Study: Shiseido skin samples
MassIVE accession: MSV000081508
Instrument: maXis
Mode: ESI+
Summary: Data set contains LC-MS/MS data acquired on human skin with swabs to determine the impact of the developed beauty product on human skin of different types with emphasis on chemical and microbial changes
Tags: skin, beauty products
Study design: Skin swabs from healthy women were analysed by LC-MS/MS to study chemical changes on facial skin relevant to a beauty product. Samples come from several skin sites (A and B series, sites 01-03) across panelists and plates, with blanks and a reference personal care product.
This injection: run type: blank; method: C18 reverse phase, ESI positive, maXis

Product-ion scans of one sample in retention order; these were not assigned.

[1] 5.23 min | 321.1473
# Mass,Height
84.0887,103
97.0690,103
97.1012,107
125.0944,231
171.1005,99
189.1119,259
191.0352,112
227.0579,433
245.0704,372
263.0826,999
275.0813,140
281.1509,104
292.9977,117
299.1296,98
312.1428,225
319.1029,290
319.1805,115
321.1444,957

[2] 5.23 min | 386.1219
# Mass,Height
130.0328,354
137.0579,462
163.0714,372
177.0531,684
189.0927,405
195.0644,601
226.0834,354
246.0874,480
269.0859,451
279.0946,405
289.0944,473
298.0929,401
332.8520,354
333.4043,347
368.8781,469
369.8856,466
370.8775,999
374.1825,526

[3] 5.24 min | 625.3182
# Mass,Height
125.0949,112
131.0690,106
189.1312,102
211.0919,104
227.0590,109
274.8801,107
329.0619,107
363.1726,112
387.7896,105
423.1655,135
429.3459,142
437.2155,300
439.3362,143
488.3143,125
514.3290,112
535.5342,111
623.3852,146
625.3162,999

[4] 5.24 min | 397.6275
# Mass,Height
109.0662,524
117.0314,386
137.0575,968
175.0140,509
177.0559,999
183.1170,424
205.1170,336
211.0281,478
215.0896,448
224.0777,536
225.0391,436
226.0306,347
229.0743,436
248.9420,370
251.0191,393
302.9132,463
323.6776,340
377.1915,340

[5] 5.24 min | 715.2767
# Mass,Height
137.0595,249
177.0546,999
178.0594,193
203.1130,158
266.1568,190
275.1589,154
303.1515,135
345.1881,130
359.1519,149
376.1574,166
407.2573,130
513.2123,149
515.7359,156
516.0638,201
521.2383,135
587.1647,169
613.3947,147
713.3844,234

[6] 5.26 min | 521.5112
# Mass,Height
149.0115,183
233.0046,202
256.9369,202
271.1936,181
308.9087,254
350.8865,205
383.1659,200
419.2411,181
451.4948,315
452.4874,181
498.5035,571
500.4897,240
507.5001,999
507.9682,268
510.0080,193
516.5071,270
519.2978,515
519.3372,928

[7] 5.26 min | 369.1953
# Mass,Height
181.0764,331
219.0444,274
223.9302,311
224.0702,287
247.0833,999
249.1423,301
261.1005,371
263.0872,291
272.1495,338
302.0352,291
310.8925,291
314.8370,338
325.1754,364
329.9005,284
336.8932,341
348.9288,391
350.6519,287
362.6599,351

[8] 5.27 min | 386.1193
# Mass,Height
137.0625,999
177.0573,745
193.0845,377
251.0816,355
269.0276,710
278.1210,365
281.8930,377
289.0973,469
310.0516,342
316.8513,555
325.1040,419
336.8771,438
338.8925,380
357.1699,466
365.1559,488
368.8768,767
370.8734,387
378.7068,390

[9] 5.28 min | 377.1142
# Mass,Height
137.0624,854
177.0599,854
193.0367,444
216.0893,621
224.1123,590
227.1051,510
239.0597,497
261.0677,449
267.0562,475
269.0338,559
277.0468,678
287.0359,585
289.1807,493
299.9050,642
316.9345,435
341.2396,642
368.1205,524
375.2219,999

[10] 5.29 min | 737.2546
# Mass,Height
217.0454,67
259.9014,83
366.8836,62
367.2015,63
385.1725,63
403.2520,73
435.7820,87
469.2027,74
474.9456,77
509.7372,100
542.3017,72
588.8553,69
639.3104,62
676.6005,73
698.6755,80
735.4116,116
735.4696,77
737.2537,999

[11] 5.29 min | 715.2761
# Mass,Height
137.0631,320
177.0536,999
254.0979,257
265.0717,236
283.0280,245
285.1038,238
327.1557,420
353.1003,247
381.2045,229
417.1562,208
424.8073,198
434.1937,201
485.7328,222
527.8149,196
590.0694,287
598.3203,236
610.7975,219
699.4020,269

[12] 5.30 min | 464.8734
# Mass,Height
199.0701,286
203.1089,675
221.0871,296
291.9060,341
306.8385,293
322.8955,299
325.6799,281
332.8736,341
346.1686,276
348.8918,286
354.1056,425
369.2025,336
374.8215,379
428.8559,470
446.8562,819
463.2678,999
463.3087,700
464.8784,480

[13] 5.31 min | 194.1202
# Mass,Height
115.9967,558
138.0611,467
140.9593,999
156.9644,415
159.1146,422
169.9413,603
170.9694,467
173.0648,538
174.9745,876
175.9727,596
176.9810,811
177.0357,532
177.1925,97
177.8020,285
184.0543,649
190.0001,402

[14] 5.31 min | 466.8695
# Mass,Height
203.1099,999
219.0963,306
221.1540,301
247.0521,404
266.8987,301
290.9107,494
311.1239,301
338.8881,317
341.3966,317
363.1045,404
364.1241,296
371.8893,299
376.0647,277
392.8360,287
397.1801,287
446.8615,456
464.8915,289
465.2816,306

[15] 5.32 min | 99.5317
# Mass,Height
79.0183,633
87.0047,115
88.0228,999
91.0291,129
97.0300,334

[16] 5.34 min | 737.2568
# Mass,Height
177.0576,374
307.1873,288
359.8673,294
415.2891,450
476.8595,344
479.8104,298
487.2916,331
493.7878,483
520.9753,324
545.2643,321
605.3387,294
610.8194,298
619.3127,298
628.4304,321
688.7233,301
699.8746,466
735.3796,556
737.2539,999

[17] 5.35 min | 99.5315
# Mass,Height
79.0181,380
80.9919,196
82.0125,146
88.0248,999
96.0081,189
97.0087,127
97.0286,703

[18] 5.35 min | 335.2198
# Mass,Height
112.9900,58
172.0738,98
187.0936,99
189.1234,57
193.1571,89
202.1079,59
214.1037,69
228.1269,68
232.8958,60
299.1550,61
310.8613,77
312.9318,85
316.9129,62
319.9036,57
321.9122,70
325.1915,85
328.6557,59
335.2185,999

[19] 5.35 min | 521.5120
# Mass,Height
181.1223,174
183.0950,261
344.1865,203
444.8373,193
483.2922,200
486.9711,185
487.2996,173
498.4799,339
506.8091,207
507.5026,952
508.1250,174
508.5012,340
510.5477,183
512.7457,198
516.4757,173
516.5067,354
519.3224,999
519.3816,196

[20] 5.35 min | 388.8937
# Mass,Height
135.0809,322
171.0986,279
195.0798,279
198.0882,311
200.1503,271
256.8446,305
256.8673,325
284.8607,239
292.8614,259
316.8409,409
320.8757,245
330.9233,294
336.8235,242
350.8603,380
368.8704,374
370.8809,593
387.2343,478
388.8950,999

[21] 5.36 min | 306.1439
# Mass,Height
107.0864,591
125.0962,865
140.0481,798
169.0522,652
215.0501,621
229.0811,749
230.0791,542
231.0437,524
233.0760,560
245.0687,560
253.0739,573
261.8736,591
263.0838,999
278.9238,597
287.1370,536
299.1276,609
304.1743,695
304.2902,591

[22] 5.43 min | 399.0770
# Mass,Height
149.0623,145
160.9930,100
162.9414,55
197.0112,208
209.0484,54
215.0196,180
249.0466,72
267.0511,115
285.0650,101
287.0367,53
310.9137,52
311.9169,49
337.1103,84
371.0833,55
389.0925,119
389.1232,55
397.2068,76
399.0756,999

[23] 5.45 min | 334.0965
# Mass,Height
149.0568,999
150.0629,362
189.1119,291
215.0150,450
215.8935,462
229.2188,583
241.0726,329
256.1410,362
267.0851,300
271.1634,412
277.9081,466
279.8908,379
296.1275,404
302.1867,312
311.9117,408
315.0714,341
319.1193,312
324.3764,333

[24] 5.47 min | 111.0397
# Mass,Height
87.0021,999
88.0232,536
90.9403,99
91.0249,453
92.9859,656
100.0345,677
101.0306,505

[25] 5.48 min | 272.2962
# Mass,Height
115.0339,82
118.0000,78
198.9290,135
209.1548,73
210.0943,80
216.9427,144
226.9437,72
232.9348,190
236.9451,70
250.0669,46
250.9305,81
272.2975,999

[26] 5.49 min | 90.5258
# Mass,Height
79.0163,798
88.0232,999

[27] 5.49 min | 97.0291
# Mass,Height
78.9994,465
97.0293,999

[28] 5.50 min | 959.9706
# Mass,Height
137.0623,116
201.0425,144
238.1199,109
259.0766,166
352.2877,108
355.1070,97
463.2153,137
569.3416,112
659.2376,98
663.3429,99
733.0712,153
754.3843,99
770.9813,100
822.9484,155
893.1456,118
907.1503,113
957.3953,111
959.9777,999

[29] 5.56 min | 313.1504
# Mass,Height
125.0978,267
155.1056,136
189.1103,299
201.1030,132
217.0749,226
229.0731,352
234.8622,155
244.1124,137
245.0649,481
246.0709,151
247.0842,307
253.1226,150
263.0803,819
281.0876,228
290.1633,130
293.1674,141
306.8819,171
313.1479,999

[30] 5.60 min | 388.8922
# Mass,Height
205.0423,483
225.1524,544
281.0785,471
289.0903,431
296.8510,419
310.9157,580
314.8536,999
330.9042,427
333.1358,439
347.1407,467
350.8723,511
370.1926,419
370.8837,624
380.0332,439
381.1517,427
381.3550,467
386.8940,528
387.1849,471

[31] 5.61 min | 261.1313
# Mass,Height
121.0711,68
134.0487,89
176.9062,89
187.0552,112
192.1190,102
216.1433,35
239.0982,45
242.1377,66
243.8142,30
249.9391,67
261.1314,999

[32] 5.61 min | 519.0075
# Mass,Height
184.0723,660
184.1353,157
267.1249,165
300.0754,157
305.1587,169
322.8791,153
340.1475,166
371.8728,214
392.6877,205
401.3921,165
455.2136,177
461.4652,171
462.7245,154
494.1254,184
498.4939,301
507.4957,722
517.2090,157
517.3164,999

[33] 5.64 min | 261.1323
# Mass,Height
135.1187,145
141.0191,84
143.0687,79
190.1348,93
205.9081,98
213.1187,102
214.9336,103
217.0758,67
226.1486,105
241.9312,94
256.8717,41
257.1131,75
261.1337,999

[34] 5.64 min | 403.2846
# Mass,Height
194.0432,86
207.1005,111
220.9475,110
233.1254,91
261.9233,101
273.1549,97
281.1516,92
288.1467,86
306.2910,88
312.9066,89
315.2300,92
323.1119,87
325.8794,132
332.8492,180
385.2655,208
401.1520,104
401.2335,123
403.2831,999

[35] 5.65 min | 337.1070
# Mass,Height
111.0779,113
165.1308,90
179.1039,99
183.1057,98
195.1398,100
201.0270,110
234.8621,100
245.0693,91
266.8518,107
271.0838,80
271.1284,98
305.1505,113
310.9134,91
321.0157,78
330.9997,73
335.1504,104
335.2120,166
337.1043,999

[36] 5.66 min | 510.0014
# Mass,Height
236.9550,173
248.9144,164
253.1427,243
309.8532,170
312.9934,201
330.3994,213
333.1510,159
384.7974,159
395.4773,159
414.1689,185
429.1942,195
476.3890,157
489.9125,195
498.4907,622
498.9909,154
507.2969,241
507.4906,999
508.2881,160

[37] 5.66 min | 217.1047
# Mass,Height
142.0554,168
166.0851,229
174.9721,197
176.1171,112
181.9493,176
193.0358,175
195.0856,30
200.9925,91
201.0410,119
206.0925,33
212.9250,161
217.1040,999

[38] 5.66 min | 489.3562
# Mass,Height
121.0990,83
189.1237,115
333.2083,87
392.1359,132
399.2240,117
399.8250,79
442.1566,104
444.8339,79
457.0545,89
466.1649,92
466.8873,79
471.3452,164
472.3367,174
478.7464,90
487.2252,96
487.2664,110
487.3416,116
489.3528,999

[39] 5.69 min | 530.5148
# Mass,Height
101.0600,322
125.0975,335
211.1348,419
261.1048,389
261.1367,342
272.0966,335
333.1768,332
357.7805,375
416.0241,339
417.2316,436
423.2700,442
426.4748,328
488.4980,345
498.2100,356
498.5026,439
499.4494,315
507.4989,999
524.2614,342

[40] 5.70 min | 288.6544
# Mass,Height
90.9763,644
123.0449,999
145.1005,607
184.0630,924
190.9611,541
205.0155,821
216.9726,803
222.0919,532
228.8923,691
232.9439,514
240.1003,961
259.8993,765
269.1598,803
270.9361,784
271.1405,896
277.0707,616
284.1093,476
287.1032,728

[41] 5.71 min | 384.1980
# Mass,Height
125.0987,768
177.0232,486
191.0914,467
217.0372,462
219.1034,559
221.0920,518
227.0602,999
229.1057,522
237.0246,657
250.0045,527
253.0794,513
259.0386,472
263.0829,569
305.1534,486
319.8657,444
332.8489,726
368.8727,736
382.2011,666

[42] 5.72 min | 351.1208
# Mass,Height
85.0625,39
107.0854,59
153.0887,41
246.0768,44
247.0855,49
249.9418,51
262.9179,40
271.9135,45
276.1098,43
288.8779,41
291.8583,41
329.0247,41
331.9070,47
333.1784,49
335.2316,43
339.8976,46
349.1835,190
351.1190,999

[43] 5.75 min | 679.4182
# Mass,Height
227.1236,33
278.1787,31
421.2528,41
422.1874,31
433.8176,31
466.9636,31
477.3006,38
491.3102,145
492.3123,66
565.9634,31
583.0892,31
592.2653,33
645.3650,32
653.8053,31
673.3790,40
677.3472,66
677.4001,45
679.4172,999

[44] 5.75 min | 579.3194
# Mass,Height
173.0765,226
175.0731,241
228.1915,231
257.1662,231
272.8877,257
279.1586,238
302.0920,265
309.2438,272
345.2238,229
367.2326,267
377.2032,276
441.4743,229
458.2862,253
484.2343,241
500.9130,234
523.3067,265
533.7855,300
577.3331,999

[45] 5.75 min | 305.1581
# Mass,Height
191.0523,73
219.0521,100
224.8835,133
231.0684,89
231.8941,110
233.0609,104
272.1528,136
274.0969,96
275.9358,94
280.9307,100
282.9580,58
284.1432,76
303.0843,46
305.1584,999

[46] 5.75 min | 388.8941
# Mass,Height
163.0815,482
245.0682,388
256.8878,365
282.8512,310
300.8546,356
300.8974,352
301.1673,304
316.8391,999
328.6809,310
335.8664,404
350.8659,398
359.8731,437
369.7022,333
369.8475,398
369.8850,537
380.2243,391
386.8831,724
387.2452,453

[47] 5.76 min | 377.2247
# Mass,Height
139.1164,312
202.0660,401
247.0865,466
265.0791,274
277.1787,339
283.1552,265
285.0961,586
297.1547,318
309.8753,280
314.8483,292
318.1616,398
322.3775,327
323.2302,277
338.1709,374
358.7246,283
375.2238,362
375.2579,318
377.2235,999

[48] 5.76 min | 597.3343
# Mass,Height
93.0697,210
239.1242,212
263.0777,220
299.1625,222
301.0997,250
321.1647,212
349.1799,201
388.3832,210
393.2951,203
437.1749,216
437.2909,231
511.0658,227
551.3272,434
553.3315,257
579.3051,304
580.3199,308
595.2854,999
595.3625,222

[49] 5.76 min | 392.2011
# Mass,Height
215.0590,633
229.1389,561
232.1511,740
255.0799,762
273.1567,834
291.1158,797
299.1482,690
320.1180,790
340.1311,611
340.9798,618
344.8659,589
353.8735,848
356.8700,740
357.7066,618
358.2217,711
372.9113,647
374.7107,561
390.1776,999

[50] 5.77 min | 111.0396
# Mass,Height
79.0175,595
88.0225,999
90.0082,168
91.0290,176
97.0299,466
99.0111,120
100.0333,374
111.0385,144

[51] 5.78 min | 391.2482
# Mass,Height
110.1033,885
143.1020,928
195.1250,616
211.0978,659
229.1061,708
247.0872,616
261.0652,581
262.1315,645
285.1317,602
290.2006,560
294.9034,567
301.0955,588
301.9038,701
303.1117,723
333.8673,900
334.6923,999
349.6935,694
389.2399,942

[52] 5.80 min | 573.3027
# Mass,Height
155.0076,146
165.0850,144
261.0361,199
292.9022,146
313.2726,999
325.1425,169
367.2783,155
369.2249,146
385.2198,166
387.1634,171
415.2469,169
428.8380,184
429.3447,162
438.3502,178
467.8401,168
570.3251,171
570.5659,153
571.3853,193

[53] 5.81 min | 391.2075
# Mass,Height
121.0993,711
237.1293,677
245.1096,722
263.0784,880
275.0757,999
296.1302,610
301.0886,853
303.1492,745
318.1556,638
325.8398,604
339.8988,779
347.1774,711
360.8779,649
361.2180,711
367.0873,649
381.1659,728
389.1898,677
389.2317,841

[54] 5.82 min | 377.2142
# Mass,Height
169.0867,734
182.0960,734
207.0511,874
264.0972,676
287.1611,705
289.1463,830
299.9038,742
308.9127,779
311.1621,889
317.2008,757
348.1987,801
353.1936,845
361.8763,859
366.1994,705
368.7009,999
370.8677,823
374.2276,727
375.2235,859

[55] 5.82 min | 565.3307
# Mass,Height
141.0895,619
189.0209,639
217.1105,626
219.0518,992
242.1296,632
287.1201,721
298.8711,809
332.8477,847
344.2365,658
386.1239,746
388.9052,670
430.3360,613
433.7254,683
458.1859,727
470.8063,639
549.7005,677
552.6495,670
563.3313,999

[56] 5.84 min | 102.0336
# Mass,Height
79.0175,399
84.9595,841
88.0243,999
97.0283,280
99.0253,201

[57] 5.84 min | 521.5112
# Mass,Height
100.0827,281
183.1150,269
244.8999,276
295.1152,326
322.8936,284
340.8934,254
351.1455,289
367.2088,469
390.8222,365
398.9440,266
401.2201,264
442.4853,271
462.0599,279
499.1000,291
507.4943,999
507.5382,380
519.2885,269
519.3347,400

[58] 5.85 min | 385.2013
# Mass,Height
139.1095,463
143.0176,486
176.0964,513
211.1392,445
221.1176,481
223.0678,390
229.0756,417
235.1202,958
245.0659,486
246.1561,632
260.9198,582
299.3573,412
299.9055,697
302.1025,403
317.1153,417
345.2286,390
369.1622,399
383.2189,999

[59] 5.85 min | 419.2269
# Mass,Height
129.1251,476
147.0649,480
235.0930,485
243.0547,633
247.8667,542
250.1236,514
285.1049,571
298.6989,504
310.9431,509
323.2016,999
332.8832,623
368.9027,500
372.1528,542
375.2127,599
396.6981,490
400.7008,514
417.2190,585
417.2625,989

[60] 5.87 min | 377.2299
# Mass,Height
83.0835,405
191.1839,454
203.1255,422
209.1086,413
210.1034,430
216.2423,413
217.0730,393
225.8540,397
226.1456,413
235.0820,413
243.1328,483
294.8295,418
314.1355,500
326.1573,459
345.1555,544
368.1844,405
374.7019,426
377.2302,999

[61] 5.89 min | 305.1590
# Mass,Height
109.1052,733
173.1157,852
197.0497,632
203.1615,614
209.0436,824
213.0254,632
220.1055,568
223.1028,660
231.0929,577
247.0831,568
257.1367,751
261.1828,605
263.0821,751
270.9285,999
276.1759,824
277.9225,788
303.1488,889
303.1822,706

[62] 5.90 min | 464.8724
# Mass,Height
122.0320,312
181.1370,288
191.1021,361
219.0693,326
229.0995,371
261.1164,298
301.1387,330
314.8707,364
333.1959,430
344.6633,284
351.8783,337
360.3744,330
369.3782,302
374.8167,420
410.8296,437
424.1674,340
446.8560,611
463.2647,999

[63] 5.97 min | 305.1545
# Mass,Height
109.0994,77
121.0957,96
151.1087,102
155.1180,81
167.0030,93
217.0732,101
229.0788,193
230.0762,84
234.8637,85
245.0732,160
247.0837,517
248.0887,81
263.0842,346
265.2016,86
281.0882,80
293.1419,80
295.1734,109
305.1543,999

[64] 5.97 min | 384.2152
# Mass,Height
105.0713,354
109.1034,460
211.0633,362
214.0734,389
227.0540,570
231.0411,374
233.0658,378
247.0852,999
263.0773,555
282.1460,531
289.0916,354
292.0805,665
311.1505,480
325.1775,566
349.3665,381
359.2359,413
360.3574,503
368.8829,633

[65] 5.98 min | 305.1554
# Mass,Height
109.1001,195
125.0962,206
161.0679,213
173.1225,240
179.0358,167
203.0926,147
209.0481,185
215.0954,156
218.9154,215
229.0735,172
233.1544,151
247.0890,413
252.9240,188
260.0348,213
263.0733,158
268.0758,151
285.9144,227
305.1587,999

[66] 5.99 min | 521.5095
# Mass,Height
125.1033,204
238.1355,166
255.9854,157
294.8260,162
319.9488,165
387.9710,204
412.4579,162
421.2932,244
435.8314,227
449.7676,226
498.4948,999
507.4940,907
508.0343,209
516.4969,325
518.3362,168
519.0037,217
519.3297,643
519.7728,180

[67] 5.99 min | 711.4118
# Mass,Height
115.0396,219
210.1880,188
229.1686,190
361.2366,205
370.8834,313
385.1855,211
418.7891,207
491.2761,293
539.3432,197
588.2792,195
593.6623,215
600.4102,190
672.9028,194
708.4039,221
709.3845,561
709.4304,313
709.8989,219
711.4187,999

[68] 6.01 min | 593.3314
# Mass,Height
99.0443,68
173.1239,76
203.0587,58
227.1327,133
294.1309,63
316.9339,58
319.1326,63
350.1400,63
356.1938,58
405.2309,113
421.2154,261
515.7303,69
519.3218,66
580.3367,63
591.3409,212
591.3792,106
591.8229,56
593.3293,999

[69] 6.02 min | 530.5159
# Mass,Height
99.0822,643
163.0713,704
166.0838,610
187.1431,664
211.0640,664
331.1747,778
344.1012,690
357.0967,637
391.0191,811
419.1853,711
447.1689,892
479.2533,999
507.4911,791
515.3110,657
516.5206,899
519.5092,657
523.7748,697
527.3361,643

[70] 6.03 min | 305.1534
# Mass,Height
128.1173,270
133.1016,220
135.0811,241
139.0467,300
211.0611,250
226.1359,259
227.8932,234
229.0769,200
249.0826,257
263.0876,279
266.1763,223
269.9317,220
276.9234,195
283.1643,286
283.2866,238
302.0985,193
303.2246,200
305.1573,999

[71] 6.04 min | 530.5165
# Mass,Height
163.0780,509
201.0468,599
203.0575,504
215.1249,519
223.0913,514
275.2018,476
357.2350,728
363.1794,476
365.1410,999
367.1730,595
381.1792,485
395.4861,951
403.1398,557
456.8123,519
463.2231,538
481.7056,500
498.5001,804
507.4958,642

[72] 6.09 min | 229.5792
# Mass,Height
99.0795,103
105.0343,999
105.0684,252
157.0739,143
160.9914,221
163.0712,122
171.0686,89
182.9491,145
185.1076,204
197.0180,418
198.0145,86
209.0649,611
211.9890,112
215.0249,725
219.0208,103
219.0513,56
221.0137,87
221.0719,132

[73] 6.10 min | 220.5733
# Mass,Height
105.0340,999
139.0452,50
157.0544,48
160.9915,214
163.0735,62
163.0960,59
179.0034,209
197.0126,326
198.0180,63
200.0592,67
209.0636,189
215.0223,826
216.0241,128
217.0274,43
218.0689,116

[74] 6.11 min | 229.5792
# Mass,Height
99.0821,277
105.0345,983
160.9891,843
163.0762,261
165.0254,277
179.0027,328
179.9687,484
180.7939,230
189.0457,219
189.0821,222
191.9518,281
192.1158,297
197.0102,999
209.0610,390
213.9309,410
215.0247,741
217.0536,441
218.0678,796
